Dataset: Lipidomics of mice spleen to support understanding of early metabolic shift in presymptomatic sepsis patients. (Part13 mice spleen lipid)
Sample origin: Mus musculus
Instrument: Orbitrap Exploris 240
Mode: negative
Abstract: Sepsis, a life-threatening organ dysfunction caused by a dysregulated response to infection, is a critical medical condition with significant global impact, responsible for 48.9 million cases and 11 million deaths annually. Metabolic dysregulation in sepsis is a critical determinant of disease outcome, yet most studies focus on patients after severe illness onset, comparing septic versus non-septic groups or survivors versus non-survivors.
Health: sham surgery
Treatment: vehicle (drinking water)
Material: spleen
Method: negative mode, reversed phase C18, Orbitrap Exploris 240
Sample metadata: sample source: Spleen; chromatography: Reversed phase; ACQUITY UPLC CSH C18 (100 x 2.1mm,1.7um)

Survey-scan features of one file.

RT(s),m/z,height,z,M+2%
867,1311.187,5.8e5,-,-
867,446.905,2.6e5,-,-
867,1253.216,2.3e5,-,-
867,1367.153,2.3e5,1,-
867,1457.204,2.2e5,1,-
867,1408.323,2.2e5,1,-
867,1494.261,2.2e5,1,-
867,875.145,1.6e5,1,-
867,395.908,1.5e5,-,-
867,644.851,1.5e5,-,-
867,803.196,1.2e5,1,-
867,877.215,1.2e5,1,-
867,1431.325,1.2e5,-,-
867,1427.116,1.1e5,-,-
867,572.852,1.1e5,-,-
867,1359.187,1.0e5,-,-
867,1403.235,1.0e5,1,-
867,240.059,6.6e5,-,-
867,1474.206,5.7e5,1,-
867,387.097,5.5e5,1,-
867,241.056,4.9e5,-,-
867,1421.345,4.5e5,1,-
867,965.194,4.0e5,1,82
867,1099.273,3.9e5,1,110
867,203.087,3.9e5,-,-
867,1233.257,3.5e5,-,-
867,1298.221,1.9e5,-,-
867,1173.290,1.8e5,1,108
867,203.074,1.7e5,-,-
867,1266.232,1.6e5,1,76
867,1025.252,1.4e5,1,83
867,326.188,1.2e5,-,-
867,1443.233,1.2e5,-,-
867,300.902,1.1e5,-,-
867,951.233,1.1e5,-,-
868,1484.235,5.9e5,1,-
868,1293.225,5.4e5,-,-
868,1234.257,5.2e5,1,68
868,310.931,3.5e5,-,-
868,1490.228,2.4e5,1,61
